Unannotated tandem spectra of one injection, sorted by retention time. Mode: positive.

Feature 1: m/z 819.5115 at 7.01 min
strong (>30%): 420.246 418.248 421.249 419.252
medium (5-30%): 422.252

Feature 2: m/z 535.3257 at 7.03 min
strong (>30%): 535.322
medium (5-30%): 401.263 109.098 389.182 383.268
weak (<5%): 275.136 122.105 532.350 353.233 336.159 366.135 220.087 247.102 392.176 449.312 532.383 160.082 253.108 407.195 471.162 248.177 173.041

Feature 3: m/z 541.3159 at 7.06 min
strong (>30%): 541.309 373.196
medium (5-30%): 374.201 498.496 345.207 507.497 345.169 538.314 516.795 307.077 301.181 181.053 330.169 480.963 528.795 455.156 539.264 243.095 373.251 222.975 246.111 251.081

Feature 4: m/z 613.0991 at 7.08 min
strong (>30%): 577.119 613.094 579.118
medium (5-30%): 578.127 206.022 394.081 580.115 611.241 293.206 611.348 494.257 419.271 557.364 577.377 285.142 553.254 213.043 327.934 345.118 408.960 592.059 274.193

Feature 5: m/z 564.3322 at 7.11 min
strong (>30%): 564.327
medium (5-30%): 454.254 237.097 346.175 340.190 400.206 546.319 173.072 291.153 455.282 173.138 494.271 401.210 361.222 498.901 507.347 394.235 384.225 561.384 229.194 562.399 206.075

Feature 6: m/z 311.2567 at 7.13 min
strong (>30%): 311.255
medium (5-30%): 309.128 309.172 274.143 111.075 273.133 275.886 239.155 295.122 165.127 67.026 137.978 151.111 181.158 247.090 259.086 302.156 177.085 180.182 251.092 293.248 235.095

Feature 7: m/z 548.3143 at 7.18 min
strong (>30%): 548.310
medium (5-30%): 390.181 358.159 546.311 188.102 282.156 326.203 469.384 215.050 527.491 225.102 294.859 95.086 331.164 507.687 532.233 483.804 391.281
weak (<5%): 437.173 467.265 503.374 449.206

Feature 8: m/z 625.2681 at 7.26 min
strong (>30%): 625.263
medium (5-30%): 623.374 565.244 566.246 623.288 273.188 479.200 581.256 268.094
weak (<5%): 606.686 145.102 146.106 599.745 271.172 308.729 442.742 219.167 275.199 515.809 537.266 135.110 481.216

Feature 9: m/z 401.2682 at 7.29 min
strong (>30%): 401.266
medium (5-30%): 399.275 399.309 342.166 398.258 72.946 105.072 379.211 288.242 326.102 399.226 380.254 359.050 143.095 167.141 348.115 275.199 349.011 395.141 232.174 304.235 331.092

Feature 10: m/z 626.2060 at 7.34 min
strong (>30%): 626.204 624.206
medium (5-30%): 608.193 623.374 606.189 607.205 609.193 623.298 592.878
weak (<5%): 624.382 622.445 565.346 438.061 616.797 147.123 576.171 470.083 608.438 610.742 263.099 436.059

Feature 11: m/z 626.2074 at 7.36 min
strong (>30%): 626.204 624.205
medium (5-30%): 608.192 606.193
weak (<5%): 609.196 576.165

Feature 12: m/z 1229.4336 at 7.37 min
strong (>30%): 626.204 624.201 625.205 627.208 628.197
medium (5-30%): 608.198 469.099 606.205 624.328 408.280 624.280 629.205 296.214 214.915 411.152 439.052 527.315 436.084 470.107 264.159 331.193 637.334

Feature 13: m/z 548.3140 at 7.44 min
strong (>30%): 548.311
medium (5-30%): 530.300 532.299
weak (<5%): 531.300 500.266 498.274 546.290 501.283 362.169 392.192 360.169 394.200 410.487 546.364 488.751 499.289 545.341 159.049 429.245 158.964 287.196 414.862

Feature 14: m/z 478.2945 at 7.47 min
strong (>30%): 478.293
medium (5-30%): 396.293 430.966 168.107 356.070 149.014 317.183 193.086 259.935 476.268 155.098 393.734 412.869 163.989 213.049 267.114 420.270 201.088 389.716 316.063 163.116 387.151

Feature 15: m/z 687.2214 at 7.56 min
strong (>30%): 687.215 685.225 649.241 347.184 651.239 652.247
medium (5-30%): 567.226 519.180 650.243 683.438 655.236 221.115 131.090 685.423 301.140 272.132 171.114 521.179 374.093 149.097 302.161 531.258

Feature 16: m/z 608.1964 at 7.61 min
strong (>30%): 608.194 606.196

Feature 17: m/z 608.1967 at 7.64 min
strong (>30%): 608.194 606.196

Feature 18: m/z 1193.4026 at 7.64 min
strong (>30%): 608.194 606.194
medium (5-30%): 609.194 610.191 607.198 611.197

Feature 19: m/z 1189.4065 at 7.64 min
strong (>30%): 608.193 606.194 609.198
medium (5-30%): 607.195 610.189

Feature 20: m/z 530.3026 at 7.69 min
strong (>30%): 530.300
weak (<5%): 496.265 494.264 226.095 302.194 524.279 528.543 341.280 528.362 133.119 376.693 171.080 398.901 431.285 525.300 155.108 451.898 226.047 341.155 342.178 427.034 438.840

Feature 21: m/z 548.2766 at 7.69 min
strong (>30%): 548.275
medium (5-30%): 546.274 545.367 546.338 478.289 121.063 298.768 313.109 344.146 319.203 250.915 530.490 289.210 349.167 435.216 533.497 505.205 160.042 299.164 327.271
weak (<5%): 175.149 465.241

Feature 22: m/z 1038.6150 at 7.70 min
strong (>30%): 530.301 532.299 531.301
medium (5-30%): 533.304

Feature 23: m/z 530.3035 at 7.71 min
strong (>30%): 530.300
weak (<5%): 144.095 430.912 174.068 520.884 309.212 133.108 192.133 147.116 109.106 487.330 496.253 238.098 145.102 164.062 173.082 221.104 264.149 363.161 330.900 235.168 273.116

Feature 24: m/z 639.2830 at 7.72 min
strong (>30%): 639.277 606.280 607.263
medium (5-30%): 605.275 579.259 637.267 533.220 487.256 505.228 461.230 534.220 506.237 460.228 547.236 459.219 608.263 445.198 335.226 607.348 521.266 546.266 580.259

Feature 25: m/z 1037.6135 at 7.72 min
strong (>30%): 530.298 532.301 531.304
medium (5-30%): 533.299 534.293 484.864 223.145 430.912 601.335 227.098 696.419 284.095 266.038 362.934 433.847 673.300 263.112 218.081 535.313
weak (<5%): 454.949 1037.614 511.083

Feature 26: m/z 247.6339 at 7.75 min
strong (>30%): 98.975 100.973 185.117 220.049 203.139 163.065 206.103 176.130 170.794 209.143 214.915 246.105 169.032 246.133 155.106 181.000 151.150 163.141 110.060 98.999 139.984 207.130

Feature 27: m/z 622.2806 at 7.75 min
strong (>30%): 622.277 593.238 594.238
medium (5-30%): 565.244 506.217 533.210 607.263 475.213 505.221 620.428 446.171 589.307 447.177 535.228 279.179 605.287 306.886 193.128 408.135 593.343 561.214 451.271

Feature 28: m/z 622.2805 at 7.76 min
strong (>30%): 622.278 593.238
medium (5-30%): 565.240 594.243 533.213 566.244 505.229 226.951 534.224 535.220 475.215 448.212
weak (<5%): 619.418 477.215 620.369 620.449 506.223 535.277 299.208 506.193 534.218 547.230

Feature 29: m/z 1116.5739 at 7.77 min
strong (>30%): 478.290 661.259 479.296
medium (5-30%): 662.255 586.235 565.249 643.263 631.247 848.122 494.261 499.238 480.296 587.226 621.303 632.266 887.530 1111.855 261.108 329.305 341.177 619.271 838.845

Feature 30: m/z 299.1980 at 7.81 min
strong (>30%): 299.196
medium (5-30%): 239.233 238.222 255.233 293.251 109.100 285.189 184.892 257.244 280.237 129.095 135.127 297.240 239.093 158.099 190.927 247.162 297.187 162.965 184.108 258.283 272.298

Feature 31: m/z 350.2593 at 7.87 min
strong (>30%): 350.258 295.193
medium (5-30%): 239.241 313.287 331.222 150.937 300.132 292.145 296.196 313.219 289.118 267.153 306.178 333.278 348.188 224.049 249.134 131.000 151.096 209.085 261.079 311.122

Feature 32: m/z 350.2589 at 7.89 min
strong (>30%): 350.254 313.266 313.200 123.119
medium (5-30%): 144.080 218.172 312.145 287.098 239.229 332.273 147.079 336.758 197.061 315.282 348.282 112.028 232.065 253.130 314.293 335.200 240.243 308.883

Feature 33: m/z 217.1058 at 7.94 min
strong (>30%): 217.105
medium (5-30%): 202.080 166.080 191.070 175.998 215.156 128.948 156.110 133.936 179.096 60.049 139.011 144.080 215.083

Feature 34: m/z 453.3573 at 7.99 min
strong (>30%): 453.355
medium (5-30%): 351.248 435.344 451.212 339.258 396.291 413.261 367.204 330.085 450.236 450.293 451.282 169.074 239.159 255.084 222.159 185.114 310.242 327.934 329.200 350.254 386.258

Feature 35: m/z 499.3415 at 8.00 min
strong (>30%): 499.339
medium (5-30%): 226.947 320.698 292.247 481.338 151.079 247.062 252.238 450.156 175.099 221.116 496.334 298.885 103.056 323.144 497.580 243.139 318.115 447.209 456.304
weak (<5%): 346.858 465.262

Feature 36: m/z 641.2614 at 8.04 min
strong (>30%): 641.261 639.318
medium (5-30%): 639.408 554.250 563.224 357.145 424.221 581.284 638.265 597.270 638.304 537.247 637.252 116.064 622.284 339.143 495.230 578.290 582.250 319.164 564.235 637.189

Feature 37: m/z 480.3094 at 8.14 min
strong (>30%): 480.308
medium (5-30%): 478.295 249.194 275.204
weak (<5%): 179.178 387.304 411.100 440.342 306.252 243.040 436.230 474.291 111.080 153.048 273.192 295.995 296.145 413.201 247.895 367.242 419.231 269.105

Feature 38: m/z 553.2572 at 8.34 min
strong (>30%): 553.256
medium (5-30%): 551.348 551.273 181.163 235.130 486.865 529.010
weak (<5%): 153.023 491.209 133.080 223.136 267.179 419.793 175.076 234.134 475.293 327.201 354.326 245.117 253.091 309.146 551.715

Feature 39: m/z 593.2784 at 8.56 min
strong (>30%): 593.274
medium (5-30%): 533.252
weak (<5%): 534.257 461.237 565.283 447.217 460.224 591.367 462.231 432.184 575.272 505.226 515.229 535.256 491.219 591.249 191.177 249.162 492.256 549.265 584.871 570.364

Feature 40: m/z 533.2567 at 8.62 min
strong (>30%): 533.252
medium (5-30%): 515.242 516.244 500.217 501.226 505.258 471.246 486.198 460.245 431.227 475.210 456.210 517.245
weak (<5%): 462.250 514.223 238.147 267.095 471.181 239.156 244.889 421.871 460.326

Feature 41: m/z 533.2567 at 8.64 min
strong (>30%): 533.254
medium (5-30%): 515.244 516.248 500.222
weak (<5%): 487.247 531.349 486.201 472.258 471.260 444.230 488.247 497.237 501.224 529.814 505.254 531.392 506.262 471.179 485.201 517.254 457.229 503.201

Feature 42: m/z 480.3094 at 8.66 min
strong (>30%): 480.307
medium (5-30%): 420.284
weak (<5%): 441.315 436.296 443.429 446.364 478.796 232.131 355.856 213.070 302.159 326.897 437.457 191.904 459.694 114.091 278.892 245.026 398.298 433.250 232.016 249.150

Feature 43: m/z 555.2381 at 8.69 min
strong (>30%): 555.237
medium (5-30%): 301.209 537.228 538.235 552.270 295.191 553.293 515.245 508.188 241.027 288.926 509.272 484.247 463.200 539.244 413.841 471.266 225.105 267.088 510.224 527.249 371.097

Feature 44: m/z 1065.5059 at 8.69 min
strong (>30%): 533.254 534.257
medium (5-30%): 535.261

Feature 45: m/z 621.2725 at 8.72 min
strong (>30%): 621.269 561.246
medium (5-30%): 562.259 533.260 594.279 593.287 501.220 447.204 555.251 619.398 534.259 505.229 344.800 519.214 476.252 507.715 103.062 618.439 619.429 281.962 266.211 474.287

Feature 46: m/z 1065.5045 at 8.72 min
strong (>30%): 533.254 534.259
medium (5-30%): 535.257 555.241 190.095 313.187 515.224 295.252 660.238 551.440 470.135 556.856 471.262 359.277 441.257 591.203 488.302 287.227 532.343 533.365 643.358 974.206

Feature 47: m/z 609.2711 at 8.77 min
strong (>30%): 609.269 549.249
medium (5-30%): 550.252 589.463 463.214 521.253 462.206 165.140 547.223 181.145 552.253 374.163 477.239 581.263 324.142 436.216 493.271 317.206 449.183 220.176 464.233 537.296

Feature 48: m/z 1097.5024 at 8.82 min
strong (>30%): 549.250 550.253
medium (5-30%): 571.226 319.057 503.240 552.250 522.284 551.255 521.307 573.233 521.254 463.196 893.738 173.090 579.416 424.914 549.068 226.950 345.910 437.494 545.223 565.284

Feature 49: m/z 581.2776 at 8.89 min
strong (>30%): 581.275
medium (5-30%): 563.272 509.295 553.282 421.241 191.179 537.286 535.267 579.343
weak (<5%): 538.288 552.277 477.223 579.461 315.198 503.243 226.948 510.298 536.268 301.216 489.226 578.369 163.077

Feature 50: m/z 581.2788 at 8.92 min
strong (>30%): 581.274
medium (5-30%): 535.271 537.282 538.285 476.223 563.270 509.287 477.249 435.227 450.245 578.381 536.273 523.229 553.275 441.269 467.235 226.945 121.111 449.232 430.202 521.281 312.261

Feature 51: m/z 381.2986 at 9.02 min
strong (>30%): 381.297
weak (<5%): 289.159 295.191 264.932 328.204 158.963 342.052 107.964 152.069 161.984 379.424 330.675 349.717 313.218 184.162 109.100 366.202 80.073 226.954 256.838 187.064 356.208

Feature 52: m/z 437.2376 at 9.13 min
strong (>30%): 437.231
medium (5-30%): 325.894 435.319 263.894 314.849 306.265 146.980 353.854 377.361 175.168 326.796 329.843 423.336 203.176 288.922

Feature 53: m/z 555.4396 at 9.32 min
strong (>30%): 555.440
medium (5-30%): 553.384 553.257 462.836 537.444 552.707 553.322 465.769 265.954 527.990 292.094 354.903 466.439 499.318 226.951 254.284 393.221 267.094 444.427 369.167 552.342 362.931

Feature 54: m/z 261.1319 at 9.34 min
strong (>30%): 261.132
medium (5-30%): 259.123 242.156 259.278 110.121 186.979 192.953 195.035 219.097 109.102
weak (<5%): 198.996 259.210 107.087 258.173 162.971 198.144 180.946

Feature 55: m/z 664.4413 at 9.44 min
strong (>30%): 664.438
medium (5-30%): 662.457 661.973 362.925 226.953 661.168 294.947 161.116 263.164 662.658 472.901 597.447 653.967 506.831 460.920 459.865 292.785 490.309 528.003 331.265 628.412 535.327

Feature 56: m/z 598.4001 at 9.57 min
strong (>30%): 598.397 595.381
medium (5-30%): 226.951 596.384 595.908 430.914 232.141 288.919 563.351 352.157 365.254 587.926 301.132 462.866 444.847 596.430 289.091 587.424 551.276 397.225 561.358 158.965

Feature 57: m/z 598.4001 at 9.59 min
strong (>30%): 598.395 595.381
medium (5-30%): 596.390 430.915 464.370 391.915 532.334 595.914 263.151 290.185 213.997 379.975 476.113 313.183 550.467 123.112 596.629 305.206 594.857 158.963 483.353 373.935

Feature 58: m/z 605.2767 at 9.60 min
strong (>30%): 605.273 545.253
medium (5-30%): 547.267 548.268 603.410 460.228 372.202 401.935 459.233 473.223 489.247 458.250 517.279 336.192 591.256 347.180 476.248 226.953 534.213 492.244 537.318 342.159

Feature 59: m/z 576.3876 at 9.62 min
strong (>30%): 576.382
medium (5-30%): 166.093 566.406 393.229 439.240 565.910 288.919 565.393 226.946 351.022 573.848 111.115 456.827 210.099 543.394 151.077 189.160 235.128 279.049 302.370 332.977 442.864

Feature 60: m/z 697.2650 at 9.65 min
strong (>30%): 629.273 630.274 651.254
medium (5-30%): 652.250 632.282 631.282 619.238 695.379 631.354 669.252
weak (<5%): 215.175 499.216 311.280 629.163 653.270 458.253 566.221 611.898 620.211

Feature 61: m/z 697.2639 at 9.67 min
strong (>30%): 629.272
medium (5-30%): 630.273 651.256 694.461 631.289 652.252 629.346 652.264
weak (<5%): 521.397 628.903 239.179 158.963 424.899 627.539

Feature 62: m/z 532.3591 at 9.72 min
strong (>30%): 532.359
medium (5-30%): 529.827 530.374 329.240 529.384 521.359 453.774 529.883 529.307 133.089 493.152 346.795 371.158 166.090 188.102 440.242 500.248 398.897 117.089 342.343 396.721 513.304

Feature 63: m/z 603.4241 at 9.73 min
strong (>30%): 547.268 603.418 347.183
medium (5-30%): 459.212 601.379 446.233 505.225 546.252 248.145 477.236 601.454 448.220 407.183 513.322 515.252 306.886 401.963 265.866 519.248 197.979 233.109 321.122

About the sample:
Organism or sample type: Cyanobacteria
Mass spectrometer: maXis
Preparation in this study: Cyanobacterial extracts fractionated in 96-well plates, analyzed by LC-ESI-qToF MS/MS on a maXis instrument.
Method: LC-ESI-qToF MS/MS, maXis
Project: Cyanobacteria
Accession: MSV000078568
